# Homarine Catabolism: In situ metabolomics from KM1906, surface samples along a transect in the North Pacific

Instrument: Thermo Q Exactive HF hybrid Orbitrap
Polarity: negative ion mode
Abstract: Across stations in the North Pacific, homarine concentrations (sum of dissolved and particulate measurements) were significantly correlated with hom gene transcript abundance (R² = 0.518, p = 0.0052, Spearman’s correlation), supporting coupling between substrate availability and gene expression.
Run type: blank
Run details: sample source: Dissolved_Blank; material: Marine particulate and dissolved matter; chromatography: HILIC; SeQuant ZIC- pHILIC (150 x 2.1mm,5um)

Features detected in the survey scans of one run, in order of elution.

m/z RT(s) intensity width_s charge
88.003 5 2.7e5 5 -
157.051 5 2.7e5 4 -
188.939 7 2.5e5 3 -
117.018 8 1.5e5 15 -
144.975 8 9.7e4 5 -
112.998 9 1.4e5 8 -
215.082 9 1.2e5 14 -
283.630 9 1.1e5 67 -
123.876 9 7.5e4 6 -
212.876 10 2.4e5 14 -
211.278 10 2.3e5 17 -
117.091 10 1.9e5 67 -
82.040 11 2.1e5 6 -
167.057 11 1.3e5 8 -
93.018 11 7.5e4 6 -
101.980 11 7.0e4 7 -
158.016 11 6.8e4 8 -
227.152 12 1.5e5 7 -
157.011 12 1.0e5 19 -
473.283 13 8.7e4 7 -
61.001 16 2.7e5 7 -
168.049 17 8.5e4 9 -
172.007 17 6.1e4 8 -
212.131 18 2.4e5 24 -
239.140 18 1.2e5 20 -
123.874 18 5.4e4 5 -
146.097 20 1.2e5 13 -
111.055 21 1.9e5 6 -
136.051 21 1.7e5 5 -
150.066 21 1.6e5 5 -
95.024 21 1.3e5 9 -
121.051 21 1.2e5 8 -
227.145 21 1.1e5 9 -
163.062 21 1.1e5 8 -
159.067 21 9.5e4 8 -
118.040 21 9.1e4 7 -
130.040 22 1.3e5 10 -
284.268 23 9.9e4 88 -
258.921 24 8.0e4 12 -
221.154 26 1.2e5 23 -
